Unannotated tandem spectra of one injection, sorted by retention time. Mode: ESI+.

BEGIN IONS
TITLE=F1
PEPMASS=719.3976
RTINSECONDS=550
719.396 100
717.575 15
716.539 7
640.448 10
600.455 17
599.451 40
551.398 7
265.096 9
239.104 10
142.940 8
END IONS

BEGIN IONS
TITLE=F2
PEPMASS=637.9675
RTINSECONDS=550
637.965 93
635.991 44
635.486 100
634.565 11
634.491 11
627.979 13
627.479 11
626.974 16
298.736 11
173.154 10
END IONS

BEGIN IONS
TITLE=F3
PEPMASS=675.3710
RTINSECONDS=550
675.369 100
673.468 17
672.589 10
556.420 10
555.430 16
395.363 10
366.136 16
365.130 17
337.108 11
265.096 15
END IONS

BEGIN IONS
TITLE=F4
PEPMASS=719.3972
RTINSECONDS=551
719.400 100
717.524 7
617.460 7
601.448 13
600.462 13
599.449 26
511.407 7
283.261 5
199.088 6
142.941 6
END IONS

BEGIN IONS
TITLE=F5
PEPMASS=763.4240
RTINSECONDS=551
763.424 100
761.417 9
683.482 5
662.486 5
644.481 10
643.475 24
449.366 7
337.133 5
283.259 5
227.122 5
END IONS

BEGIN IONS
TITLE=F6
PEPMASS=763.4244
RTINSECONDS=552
763.424 100
761.433 14
644.482 11
643.478 21
599.435 5
450.373 6
449.361 21
337.107 11
305.246 6
283.262 15
END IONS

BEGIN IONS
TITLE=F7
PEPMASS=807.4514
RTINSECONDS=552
807.451 100
805.663 6
706.515 10
688.508 13
687.500 28
643.487 5
284.267 6
283.268 10
273.201 5
141.111 5
END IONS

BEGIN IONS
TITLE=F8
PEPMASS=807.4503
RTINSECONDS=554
807.451 100
804.696 7
804.639 9
688.509 22
687.503 50
283.267 18
233.173 6
232.194 7
231.201 7
173.154 6
END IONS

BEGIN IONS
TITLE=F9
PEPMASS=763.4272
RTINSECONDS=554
763.423 100
761.558 8
761.425 20
645.492 9
644.486 15
643.478 22
449.360 10
337.105 10
283.262 19
91.055 8
END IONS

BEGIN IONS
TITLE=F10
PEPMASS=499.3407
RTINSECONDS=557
499.341 100
497.336 5
455.331 8
434.392 6
285.251 5
284.312 5
242.213 5
217.004 5
135.116 5
120.080 5
END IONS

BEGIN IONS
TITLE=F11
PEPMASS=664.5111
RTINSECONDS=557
664.508 100
662.592 32
662.533 12
662.490 16
661.506 13
656.000 11
495.277 11
269.247 34
173.151 17
116.081 10
END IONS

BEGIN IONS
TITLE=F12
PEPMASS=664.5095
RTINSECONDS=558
664.510 100
662.585 16
661.550 14
661.480 13
656.495 20
445.322 12
283.260 13
269.246 27
173.152 16
115.113 13
END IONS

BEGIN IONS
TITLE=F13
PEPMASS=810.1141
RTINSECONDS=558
810.114 100
808.608 14
500.340 17
499.342 68
365.146 14
337.103 39
284.265 17
283.263 41
233.170 12
173.154 17
END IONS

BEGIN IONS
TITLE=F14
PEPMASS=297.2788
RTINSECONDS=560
297.278 100
293.307 6
283.176 7
265.004 6
215.022 6
162.912 5
155.110 6
137.139 7
123.119 7
109.098 10
END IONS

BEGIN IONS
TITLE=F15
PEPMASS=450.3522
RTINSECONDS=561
433.203 9
312.299 18
311.294 41
239.242 7
223.116 7
195.124 10
178.096 12
177.091 100
152.113 7
105.033 34
END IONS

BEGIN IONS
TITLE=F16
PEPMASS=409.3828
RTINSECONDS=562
409.382 100
353.322 16
259.243 16
245.228 16
205.195 16
203.181 19
189.163 15
159.120 16
107.088 26
95.086 23
END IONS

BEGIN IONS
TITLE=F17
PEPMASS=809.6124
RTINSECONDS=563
809.609 100
807.532 15
806.661 15
283.265 58
282.260 11
281.249 19
175.129 13
173.153 39
117.091 12
115.114 14
END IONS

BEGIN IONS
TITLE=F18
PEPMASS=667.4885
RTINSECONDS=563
667.483 92
665.513 66
665.007 100
664.507 75
655.994 15
243.175 17
231.195 16
173.153 25
117.093 17
115.113 15
END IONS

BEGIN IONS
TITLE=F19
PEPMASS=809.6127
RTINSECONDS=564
809.614 100
807.528 17
806.672 22
365.134 29
284.268 19
283.262 78
281.245 16
233.173 15
173.152 64
117.091 16
END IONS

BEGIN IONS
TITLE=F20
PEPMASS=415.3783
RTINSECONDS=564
413.383 11
412.349 8
299.283 14
298.282 28
297.278 100
284.147 9
195.094 7
151.114 8
145.122 9
141.114 7
END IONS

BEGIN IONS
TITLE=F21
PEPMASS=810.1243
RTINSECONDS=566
810.117 100
807.668 18
806.670 32
717.504 9
284.269 10
283.263 44
231.194 14
175.132 9
173.153 19
115.112 18
END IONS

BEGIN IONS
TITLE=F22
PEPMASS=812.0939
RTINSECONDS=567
812.089 100
810.113 85
809.687 33
809.616 94
808.681 31
284.268 23
283.262 41
231.191 15
173.155 33
115.112 23
END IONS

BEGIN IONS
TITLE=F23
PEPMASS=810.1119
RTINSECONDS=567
810.115 100
807.676 11
806.667 12
284.266 12
283.265 44
281.249 12
231.196 8
173.152 38
117.091 15
115.112 10
END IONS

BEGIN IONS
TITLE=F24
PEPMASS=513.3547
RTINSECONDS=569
513.354 100
511.405 7
493.468 7
384.242 6
312.287 8
255.226 6
238.253 6
195.052 6
163.077 6
107.048 6
END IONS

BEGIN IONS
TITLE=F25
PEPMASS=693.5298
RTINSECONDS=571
693.531 100
690.537 7
685.520 7
685.014 10
309.280 5
255.233 13
233.170 5
173.155 8
117.091 6
115.111 5
END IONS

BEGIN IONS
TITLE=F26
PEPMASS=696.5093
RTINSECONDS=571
696.507 55
694.531 54
694.033 96
693.530 100
692.597 12
685.015 13
309.282 10
173.155 19
117.090 11
115.111 11
END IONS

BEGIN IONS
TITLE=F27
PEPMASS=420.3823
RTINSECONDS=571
420.382 100
418.258 9
391.377 23
390.371 49
277.924 12
264.274 9
235.237 10
171.137 14
141.110 9
112.070 9
END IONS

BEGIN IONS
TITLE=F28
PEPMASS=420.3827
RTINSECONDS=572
420.384 100
391.374 11
390.373 39
252.897 14
196.131 9
171.138 21
139.109 11
124.077 9
107.068 9
105.031 8
END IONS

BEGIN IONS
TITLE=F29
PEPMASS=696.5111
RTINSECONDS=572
696.509 96
694.534 42
694.032 87
693.528 100
686.018 11
685.014 9
255.233 9
173.153 15
117.092 12
115.114 9
END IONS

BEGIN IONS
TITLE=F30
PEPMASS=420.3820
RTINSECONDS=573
420.385 100
401.225 7
391.379 17
390.372 28
337.103 9
283.272 7
271.272 6
262.250 8
195.122 6
177.157 6
END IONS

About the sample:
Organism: Homo sapiens
Instrument: maXis
Material: skin swab
Project: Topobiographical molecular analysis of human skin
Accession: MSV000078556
